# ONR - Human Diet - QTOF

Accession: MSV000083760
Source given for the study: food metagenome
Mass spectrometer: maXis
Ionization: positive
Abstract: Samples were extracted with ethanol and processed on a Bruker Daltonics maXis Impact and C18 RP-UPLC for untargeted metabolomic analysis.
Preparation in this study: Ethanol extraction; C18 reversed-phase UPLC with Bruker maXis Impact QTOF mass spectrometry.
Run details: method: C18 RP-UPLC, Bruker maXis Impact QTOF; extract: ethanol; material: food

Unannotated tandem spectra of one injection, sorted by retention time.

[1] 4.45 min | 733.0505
(644.0109, 1000),
(622.0279, 552),
(131.0014, 269),
(149.0140, 263),
(377.0157, 239),
(645.0135, 175),
(623.0300, 132),
(602.0234, 98),
(386.0239, 71),
(115.0363, 55),
(387.0300, 50),
(378.0208, 40)

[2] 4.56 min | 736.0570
(644.0113, 1000),
(622.0284, 519),
(131.0006, 369),
(377.0199, 214),
(149.0126, 159),
(645.0121, 132),
(623.0280, 91),
(167.0237, 86),
(602.0284, 69)

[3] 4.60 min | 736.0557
(644.0097, 1000),
(622.0273, 656),
(131.0018, 347),
(645.0087, 241),
(377.0140, 176),
(149.0121, 148),
(115.0375, 104),
(167.0213, 54),
(623.0292, 49),
(379.0074, 44),
(624.0396, 43),
(602.0248, 43)

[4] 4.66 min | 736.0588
(644.0099, 1000),
(622.0280, 400),
(131.0015, 284),
(377.0147, 203),
(645.0158, 141),
(149.0120, 104),
(602.0309, 60),
(623.0369, 56)

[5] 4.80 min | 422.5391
(131.0016, 1000),
(149.0119, 432),
(112.9924, 165),
(167.0229, 84),
(307.9941, 69),
(98.9759, 68),
(413.9742, 68),
(132.0077, 53),
(247.9354, 46),
(151.0076, 44),
(393.9716, 41),
(100.9923, 40)

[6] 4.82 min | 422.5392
(131.0016, 1000),
(149.0125, 423),
(167.0245, 138),
(112.9912, 109),
(134.9975, 90),
(98.9765, 84),
(289.9349, 80),
(116.9882, 49),
(248.9793, 49),
(223.0485, 46),
(373.9736, 46),
(393.9727, 45),
(331.9534, 42)

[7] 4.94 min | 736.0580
(644.0104, 1000),
(622.0291, 542),
(131.0016, 211),
(115.0364, 136),
(377.0179, 102),
(645.0159, 91),
(149.0127, 82),
(623.0291, 72),
(640.9970, 58),
(151.0080, 52),
(602.0308, 49),
(167.0201, 41)

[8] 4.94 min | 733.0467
(644.0117, 1000),
(622.0278, 706),
(131.0019, 370),
(377.0168, 180),
(149.0113, 174),
(623.0278, 107),
(645.0102, 102),
(115.0385, 89),
(602.0247, 81),
(132.9961, 45),
(169.0176, 44),
(112.9916, 42)

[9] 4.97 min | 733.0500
(644.0093, 1000),
(622.0269, 738),
(130.9996, 321),
(377.0168, 285),
(115.0378, 151),
(149.0101, 138),
(602.0160, 125),
(645.0205, 109),
(386.0206, 75),
(623.0397, 75),
(679.9846, 73),
(151.0072, 61),
(167.0211, 60)

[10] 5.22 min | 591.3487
(278.1909, 1000),
(233.1327, 171),
(279.1950, 171),
(117.0688, 72)

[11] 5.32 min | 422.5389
(131.0013, 1000),
(149.0126, 515),
(112.9911, 295),
(167.0230, 253),
(98.9784, 150),
(415.9716, 113),
(393.9771, 95),
(290.9251, 87),
(150.0131, 77)

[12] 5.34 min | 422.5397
(131.0009, 1000),
(149.0118, 553),
(112.9911, 196),
(167.0226, 155),
(331.9540, 96),
(150.0152, 80)

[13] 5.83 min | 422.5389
(131.0013, 1000),
(149.0134, 375),
(112.9912, 320),
(151.0095, 123),
(167.0222, 114),
(331.9574, 109),
(100.9872, 107),
(393.9714, 105)

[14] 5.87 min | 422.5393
(131.0013, 1000),
(149.0131, 961),
(393.9650, 217),
(98.9765, 179),
(132.0055, 159),
(167.0191, 136),
(307.9900, 133),
(415.9810, 129),
(289.9995, 119)

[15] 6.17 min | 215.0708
(184.1124, 1000),
(212.1069, 835),
(185.1160, 123),
(213.1108, 123),
(84.9972, 71),
(103.0059, 70),
(156.0797, 65),
(121.0137, 43),
(196.1126, 41)

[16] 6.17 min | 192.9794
(184.1117, 1000),
(135.0421, 240),
(107.0497, 199),
(185.1123, 128),
(156.0816, 118),
(168.0845, 75),
(154.0654, 70),
(82.9799, 56),
(105.9667, 54)

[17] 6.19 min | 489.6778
(342.1173, 1000),
(328.1020, 573),
(333.1124, 490),
(268.0975, 453),
(314.0865, 304),
(319.0969, 222),
(343.1198, 110),
(388.1079, 103),
(305.0818, 94),
(269.1005, 85),
(334.1061, 70),
(489.6776, 68),
(316.0861, 66),
(370.0968, 52),
(329.1047, 52)

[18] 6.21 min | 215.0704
(184.1115, 1000),
(212.1056, 735),
(84.9590, 153),
(155.0715, 132),
(213.1107, 131),
(90.9085, 116),
(121.0196, 107),
(131.0050, 79),
(190.0483, 72)

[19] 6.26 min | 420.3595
(131.0013, 1000),
(420.3554, 730),
(149.0119, 603),
(69.0451, 279),
(112.9925, 207),
(100.9912, 157),
(167.0292, 153),
(274.9193, 145),
(393.9651, 117)

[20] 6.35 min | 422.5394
(149.0113, 1000),
(131.0004, 919),
(112.9923, 269),
(123.0395, 173)

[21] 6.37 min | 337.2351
(337.2346, 1000),
(127.0354, 69),
(151.0078, 49),
(308.0915, 47),
(149.0608, 42),
(131.0023, 41)

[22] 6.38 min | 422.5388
(131.0019, 1000),
(149.0125, 539),
(167.0216, 186),
(420.3577, 133),
(100.9896, 118),
(98.9797, 110),
(112.9911, 110)

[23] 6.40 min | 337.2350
(337.2346, 1000),
(129.0537, 66),
(127.0366, 60),
(131.0005, 32),
(149.0111, 22)

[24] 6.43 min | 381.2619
(381.2617, 1000),
(171.0628, 481),
(173.0774, 204),
(147.1218, 67),
(131.0051, 61)

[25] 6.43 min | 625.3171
(622.0286, 1000),
(623.0316, 291),
(540.0065, 133),
(477.9890, 56),
(558.0161, 51)

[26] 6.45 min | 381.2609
(381.2626, 1000),
(171.0635, 371),
(173.0787, 127),
(121.0630, 71),
(149.0132, 52)

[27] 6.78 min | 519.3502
(519.3505, 1000),
(184.0715, 112),
(517.3607, 35)

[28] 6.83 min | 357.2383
(339.2280, 1000),
(340.2330, 304),
(341.2144, 212),
(357.2393, 175),
(271.1301, 131),
(137.0051, 63),
(255.1331, 60),
(171.0422, 53)

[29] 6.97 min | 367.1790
(214.9857, 1000),
(196.9755, 693),
(178.9650, 523),
(180.9790, 339),
(230.9816, 305),
(216.9651, 291),
(182.9600, 282),
(232.9970, 265),
(215.9861, 245),
(198.9554, 243),
(198.9900, 227),
(200.9687, 224),
(212.9701, 185),
(194.9594, 147),
(197.9746, 143),
(248.9903, 117),
(218.9836, 88),
(179.9631, 82),
(201.9701, 74),
(195.9612, 71),
(232.9723, 70),
(234.9779, 67),
(218.9631, 56),
(213.9771, 54),
(181.9777, 47),
(164.9488, 44),
(231.9805, 43),
(202.9683, 42)

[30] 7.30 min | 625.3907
(622.0288, 1000),
(623.0312, 250),
(540.0051, 118),
(477.9890, 46)

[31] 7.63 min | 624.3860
(622.0286, 1000),
(540.0059, 107),
(477.9893, 43)

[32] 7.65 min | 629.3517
(629.3532, 1000),
(339.1780, 226),
(313.1638, 165),
(491.3749, 70),
(340.1846, 62),
(529.3421, 53)

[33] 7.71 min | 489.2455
(489.2476, 1000),
(177.0901, 140),
(367.2136, 39),
(105.0337, 38),
(313.1576, 34),
(368.2163, 27),
(487.3688, 26),
(123.0421, 25)

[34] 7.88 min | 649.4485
(649.4494, 1000),
(184.0735, 131),
(509.3888, 59),
(549.3712, 54),
(647.3293, 36)

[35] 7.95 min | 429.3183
(429.3189, 1000),
(311.2958, 100),
(312.3010, 15)

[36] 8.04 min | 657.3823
(657.3801, 1000),
(521.3873, 65),
(556.3960, 47),
(557.3923, 42)

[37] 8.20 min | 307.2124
(137.0083, 1000),
(121.0135, 835),
(153.0024, 698),
(171.0134, 687),
(155.0186, 323),
(205.1078, 164),
(118.9978, 160),
(139.0074, 122),
(122.0129, 105),
(173.0112, 105),
(123.0118, 87),
(305.3094, 79),
(223.1192, 78),
(104.9814, 66),
(138.9875, 65),
(154.0016, 62),
(305.1559, 60),
(172.0115, 56),
(239.1084, 43),
(138.0077, 42)

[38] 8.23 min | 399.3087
(399.3079, 1000),
(311.2933, 162),
(115.9601, 65),
(312.2978, 44),
(133.9684, 40),
(283.2645, 17),
(311.9201, 11)

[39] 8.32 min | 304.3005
(304.3001, 1000),
(302.3096, 47),
(91.0565, 41),
(120.0800, 36)

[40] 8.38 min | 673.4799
(575.5066, 1000),
(576.5059, 424),
(577.5159, 127),
(239.2360, 105),
(313.2698, 100),
(161.1301, 92),
(573.4799, 77),
(575.4478, 75),
(155.0093, 70),
(263.2349, 63),
(109.1001, 55)

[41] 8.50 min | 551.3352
(453.3578, 1000),
(454.3624, 404),
(95.0864, 393),
(141.0906, 238),
(215.1288, 223),
(455.3683, 170),
(155.0093, 105),
(313.2756, 99),
(216.1304, 98),
(314.2788, 85),
(137.1314, 79)

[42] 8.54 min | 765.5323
(765.5359, 1000),
(763.5267, 109),
(184.0715, 93),
(277.2215, 85),
(283.0161, 81),
(665.4288, 73),
(589.4844, 71),
(669.4602, 71),
(739.9349, 58),
(763.4249, 56),
(453.3672, 55)

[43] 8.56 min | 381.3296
(381.3291, 1000),
(129.0480, 200),
(363.3205, 150),
(111.0365, 115),
(145.0415, 107),
(127.0331, 65),
(365.2953, 64),
(364.3237, 62),
(347.2847, 52),
(113.0176, 41),
(112.0382, 24),
(345.2715, 22),
(95.0058, 20),
(348.2906, 18),
(130.0450, 17),
(366.2964, 16)

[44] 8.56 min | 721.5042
(721.5067, 1000),
(621.4831, 203),
(627.4631, 119),
(599.5018, 103),
(601.5317, 92),
(623.5052, 90),
(622.4797, 87),
(719.4542, 84),
(184.0733, 79),
(625.5137, 78),
(120.9635, 78),
(628.4608, 68),
(600.5070, 48),
(718.4550, 46),
(81.0713, 43),
(313.2802, 43)

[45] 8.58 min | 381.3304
(381.3298, 1000),
(129.0481, 225),
(145.0430, 181),
(111.0374, 159),
(363.3171, 120),
(347.2898, 88),
(127.0313, 81),
(365.3008, 55),
(131.0267, 49),
(113.0167, 40),
(130.0521, 40),
(364.3176, 40),
(112.0392, 27),
(115.9596, 24),
(345.2667, 18),
(95.0046, 14),
(348.2898, 13),
(179.1040, 13),
(147.0225, 11),
(366.3051, 10),
(295.1304, 10)

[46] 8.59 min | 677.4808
(677.4791, 1000),
(576.5079, 280),
(577.5132, 112),
(184.0758, 83),
(265.2468, 42),
(393.3089, 39),
(675.3983, 35)

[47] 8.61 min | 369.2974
(369.2980, 1000),
(324.3240, 160),
(136.9330, 24),
(237.1063, 24)

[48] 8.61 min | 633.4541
(633.4544, 1000),
(495.4059, 139),
(496.4096, 62),
(533.4248, 50),
(97.1017, 49),
(109.1024, 38)

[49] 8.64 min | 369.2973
(369.2973, 1000),
(324.3246, 157)

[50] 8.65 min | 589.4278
(589.4283, 1000),
(489.3595, 256),
(587.3312, 121),
(490.3556, 113),
(558.0187, 83),
(467.3768, 80),
(109.1005, 79)

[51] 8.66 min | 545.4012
(545.3992, 1000),
(311.2912, 67),
(543.3707, 47)
